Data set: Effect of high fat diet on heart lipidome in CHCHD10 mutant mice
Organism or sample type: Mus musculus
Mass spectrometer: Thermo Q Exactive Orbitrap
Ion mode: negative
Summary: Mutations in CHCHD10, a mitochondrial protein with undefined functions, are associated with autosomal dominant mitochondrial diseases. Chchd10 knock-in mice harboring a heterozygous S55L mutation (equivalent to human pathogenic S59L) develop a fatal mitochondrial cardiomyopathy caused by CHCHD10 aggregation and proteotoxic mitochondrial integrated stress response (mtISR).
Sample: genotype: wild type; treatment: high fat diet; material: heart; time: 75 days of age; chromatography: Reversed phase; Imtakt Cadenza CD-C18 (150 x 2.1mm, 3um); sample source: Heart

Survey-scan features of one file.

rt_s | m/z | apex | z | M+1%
1206 | 820.5875 | 5.4e5 | 1 | 59
1206 | 824.6187 | 7.7e4 | - | -
1206 | 934.6568 | 5.3e4 | 1 | 63
1206 | 1503.1848 | 3.6e4 | - | -
1207 | 1522.1214 | 2.4e5 | 1 | 96
1207 | 820.5480 | 2.3e5 | 1 | 48
1207 | 803.5215 | 1.3e5 | 1 | 53
1207 | 1497.1089 | 7.3e4 | 1 | 100
1207 | 931.6399 | 6.5e4 | 1 | 61
1207 | 931.4916 | 5.5e4 | - | -
1207 | 735.5806 | 4.3e4 | - | -
1207 | 1464.1036 | 4.2e4 | - | -
1208 | 880.5304 | 3.5e5 | 1 | 54
1208 | 807.5517 | 3.1e5 | 1 | 55
1208 | 842.5334 | 2.5e5 | - | -
1208 | 1490.1171 | 2.5e5 | 1 | 82
1208 | 908.6391 | 2.2e5 | 1 | 62
1208 | 897.5212 | 1.5e5 | 1 | 45
1208 | 1512.1010 | 1.4e5 | 1 | 60
1208 | 828.5197 | 1.4e5 | - | -
1208 | 948.5192 | 1.1e5 | 1 | 57
1208 | 1178.7803 | 9.8e4 | 1 | 58
1208 | 1532.1623 | 9.6e4 | 1 | 84
1208 | 874.5102 | 9.4e4 | 1 | 83
1208 | 1520.1036 | 9.1e4 | 1 | 78
1208 | 688.5298 | 7.5e4 | - | -
1208 | 896.5044 | 7.1e4 | - | -
1208 | 942.5005 | 5.9e4 | 1 | 52
1208 | 1538.1113 | 5.5e4 | 1 | 96
1208 | 888.5334 | 5.2e4 | - | -
1208 | 1516.1336 | 5.1e4 | - | -
1208 | 1474.1186 | 4.5e4 | - | -
1208 | 663.6304 | 4.0e4 | - | -
1208 | 889.4839 | 3.7e4 | - | -
1208 | 1239.7739 | 3.6e4 | - | -
1209 | 868.6452 | 3.8e5 | 1 | 53
1209 | 892.6439 | 2.6e5 | 1 | 57
1209 | 802.5168 | 1.5e5 | - | -
1209 | 870.5005 | 6.7e4 | 1 | 53
1210 | 1008.7233 | 5.0e4 | 1 | 57
1210 | 865.6594 | 4.2e4 | - | -
1210 | 786.6027 | 4.1e4 | - | -
1211 | 760.5663 | 2.2e5 | 1 | 50
1211 | 714.5462 | 1.8e5 | 1 | 40
1211 | 790.5750 | 1.5e5 | 1 | 38
1211 | 863.6139 | 1.4e5 | 1 | 56
1211 | 943.6735 | 1.3e5 | 1 | 68
1211 | 832.5455 | 9.4e4 | 1 | 33
1211 | 892.6799 | 6.2e4 | 1 | 52
1211 | 976.6967 | 5.2e4 | - | -
1213 | 1467.9768 | 3.6e4 | - | -
1214 | 855.5490 | 1.6e5 | 1 | 50
1214 | 1152.7644 | 1.5e5 | 1 | 61
1214 | 1369.8595 | 1.3e5 | 1 | 59
1214 | 890.6414 | 6.3e4 | 1 | 52
1214 | 836.5935 | 6.1e4 | - | -
1214 | 866.6631 | 5.5e4 | - | -
1214 | 837.5995 | 5.3e4 | - | -
1214 | 851.5645 | 4.9e4 | - | -
1214 | 982.6017 | 4.3e4 | - | -
1214 | 931.6010 | 4.1e4 | - | -
1214 | 633.6204 | 3.6e4 | - | -
1215 | 838.5608 | 4.3e5 | - | -
1215 | 698.5504 | 3.5e5 | 1 | 41
1215 | 914.6123 | 2.0e5 | 1 | 47
1215 | 1586.9533 | 1.6e5 | 1 | 75
1215 | 906.5494 | 8.7e4 | 1 | 70
1215 | 952.6286 | 7.7e4 | - | -
1215 | 827.5637 | 3.6e4 | - | -
1216 | 790.6006 | 4.5e5 | 1 | 46
1216 | 816.6135 | 4.1e5 | - | -
1216 | 857.6761 | 3.8e5 | 1 | 49
1216 | 910.6561 | 3.4e5 | - | -
1216 | 866.6296 | 1.3e5 | - | -
1216 | 838.6336 | 1.2e5 | 1 | 77
1216 | 917.6598 | 7.8e4 | - | -
1216 | 833.5701 | 6.8e4 | - | -
1216 | 822.6339 | 4.7e4 | - | -
1216 | 1543.2169 | 4.4e4 | 1 | 77
1216 | 923.5371 | 4.2e4 | - | -
1216 | 1401.8825 | 3.6e4 | 1 | 93
1217 | 1161.7371 | 9.9e4 | 1 | 69
1217 | 1449.9759 | 4.5e4 | - | -
1217 | 1154.7711 | 4.2e4 | - | -
1217 | 907.6240 | 3.7e4 | - | -
1219 | 953.6211 | 2.4e5 | 1 | 52
1219 | 231.9318 | 2.3e5 | - | -
1219 | 807.6170 | 2.3e5 | 1 | 53
1219 | 634.8819 | 2.3e5 | - | -
1219 | 896.5800 | 2.3e5 | 1 | 58
1219 | 902.6240 | 1.8e5 | 1 | 59
1219 | 868.6089 | 1.5e5 | 1 | 69
1219 | 755.5801 | 1.2e5 | - | -
1219 | 913.5706 | 9.5e4 | - | -
1219 | 1021.6104 | 8.5e4 | 1 | 40
1219 | 970.6080 | 7.4e4 | - | -
1219 | 346.0559 | 7.0e4 | 1 | 33
1219 | 852.6563 | 6.6e4 | 1 | 55
1219 | 603.8926 | 6.4e4 | - | -
1219 | 600.8973 | 6.0e4 | - | -
1219 | 964.5677 | 6.0e4 | 1 | 78
1219 | 1277.7206 | 5.2e4 | - | -
1219 | 870.6825 | 4.5e4 | - | -
1219 | 624.5326 | 4.4e4 | - | -
1219 | 925.6651 | 4.1e4 | - | -
1219 | 958.7225 | 4.0e4 | - | -
1219 | 649.9540 | 3.7e4 | - | -
1219 | 678.9450 | 3.7e4 | - | -
1220 | 1209.7340 | 3.2e5 | 1 | 73
1220 | 757.6185 | 2.0e5 | 1 | 45
1220 | 736.5662 | 1.1e5 | 1 | 46
1220 | 947.6056 | 5.1e4 | 1 | 80
1220 | 891.5889 | 4.1e4 | - | -
1221 | 632.8861 | 1.1e5 | - | -
1221 | 636.8789 | 8.0e4 | - | -
1221 | 601.8958 | 5.9e4 | - | -
1221 | 570.9027 | 4.1e4 | - | -
1222 | 1575.2305 | 1.4e5 | 1 | 138
1222 | 895.6634 | 1.0e5 | - | -
1222 | 1574.1488 | 4.7e4 | - | -
1222 | 604.8901 | 4.4e4 | - | -
1222 | 922.5316 | 3.8e4 | - | -
1222 | 1367.9810 | 3.6e4 | - | -
1223 | 938.5516 | 4.5e5 | 1 | 51
1223 | 886.5402 | 1.8e5 | - | -
1223 | 872.6404 | 1.6e5 | 1 | 67
1223 | 808.5857 | 1.5e5 | - | -
1223 | 960.6695 | 9.4e4 | 1 | 50
1223 | 200.6468 | 9.1e4 | - | -
1223 | 869.6815 | 8.2e4 | - | -
1223 | 928.5239 | 8.2e4 | - | -
1223 | 826.6424 | 8.1e4 | 1 | 41
1223 | 989.5088 | 7.6e4 | 1 | 82
1223 | 989.6593 | 6.8e4 | 1 | 72
1223 | 1590.1845 | 6.5e4 | 1 | 87
1223 | 1023.5290 | 6.4e4 | - | -
1223 | 976.5225 | 6.1e4 | - | -
1223 | 1479.9540 | 5.5e4 | - | -
1223 | 1567.1874 | 5.0e4 | - | -
1223 | 200.8976 | 4.5e4 | - | -
1223 | 1578.1258 | 4.4e4 | 1 | 79
1223 | 298.1565 | 4.0e4 | - | -
1223 | 487.0204 | 3.7e4 | - | -
1224 | 1582.1573 | 5.0e5 | 1 | 107
1224 | 865.5721 | 3.6e5 | 1 | 49
1224 | 841.5723 | 3.0e5 | 1 | 42
1224 | 740.5614 | 2.2e5 | 1 | 52
1224 | 836.5368 | 2.1e5 | - | -
1224 | 862.5369 | 2.0e5 | - | -
1224 | 932.5369 | 1.9e5 | 1 | 51
1224 | 908.5330 | 1.3e5 | 1 | 53
1224 | 1551.2262 | 1.2e5 | 1 | 109
1224 | 766.5750 | 1.1e5 | 1 | 51
1224 | 900.5517 | 1.1e5 | 1 | 52
1224 | 1580.1396 | 8.7e4 | 1 | 102
1224 | 1007.5482 | 7.3e4 | - | -
1224 | 954.5269 | 6.7e4 | - | -
1224 | 1277.8483 | 5.7e4 | 1 | 64
1224 | 920.6763 | 5.4e4 | - | -
1224 | 1001.5274 | 4.8e4 | - | -
1224 | 1554.1262 | 4.1e4 | 1 | 108
1226 | 1558.1580 | 2.1e5 | 1 | 105
1226 | 783.6377 | 8.3e4 | 1 | 73
1226 | 842.6292 | 8.1e4 | - | -
1226 | 876.5506 | 7.5e4 | - | -
1226 | 965.6598 | 5.7e4 | - | -
1226 | 1570.1195 | 5.6e4 | 1 | 89
1226 | 950.5075 | 3.7e4 | - | -
1227 | 911.6514 | 3.6e5 | 1 | 43
1227 | 914.5514 | 3.4e5 | 1 | 56
1227 | 894.6615 | 2.0e5 | - | -
1227 | 850.5609 | 9.8e4 | - | -
1227 | 947.5047 | 6.1e4 | - | -
1227 | 761.5958 | 6.1e4 | - | -
1227 | 965.5108 | 5.6e4 | 1 | 68
1227 | 787.6102 | 5.5e4 | - | -
1227 | 879.5284 | 5.0e4 | - | -
1227 | 926.5079 | 4.8e4 | 1 | 70
1227 | 838.5294 | 4.3e4 | - | -
1227 | 922.5792 | 3.9e4 | - | -
1227 | 994.6025 | 3.9e4 | - | -
1227 | 1061.4938 | 3.6e4 | - | -
1228 | 868.6451 | 3.2e5 | 1 | 59
1228 | 955.5412 | 1.4e5 | 1 | 55
1228 | 1006.5391 | 1.1e5 | - | -
1228 | 1235.7472 | 1.0e5 | 1 | 71
1228 | 860.5981 | 1.0e5 | 1 | 40
1228 | 930.5245 | 9.0e4 | - | -
1228 | 982.5394 | 8.4e4 | 1 | 75
1228 | 1368.1182 | 7.7e4 | 1 | 131
1228 | 1000.5234 | 7.1e4 | - | -
1228 | 972.5298 | 6.0e4 | 1 | 55
1228 | 999.5289 | 5.7e4 | - | -
1228 | 1239.7813 | 5.7e4 | - | -
1228 | 980.6403 | 3.8e4 | - | -
1229 | 819.6325 | 1.9e5 | - | -
1229 | 931.5425 | 1.3e5 | - | -
1229 | 1344.1199 | 8.9e4 | 1 | 92
1229 | 809.6028 | 7.7e4 | - | -
1229 | 904.5252 | 7.4e4 | 1 | 43
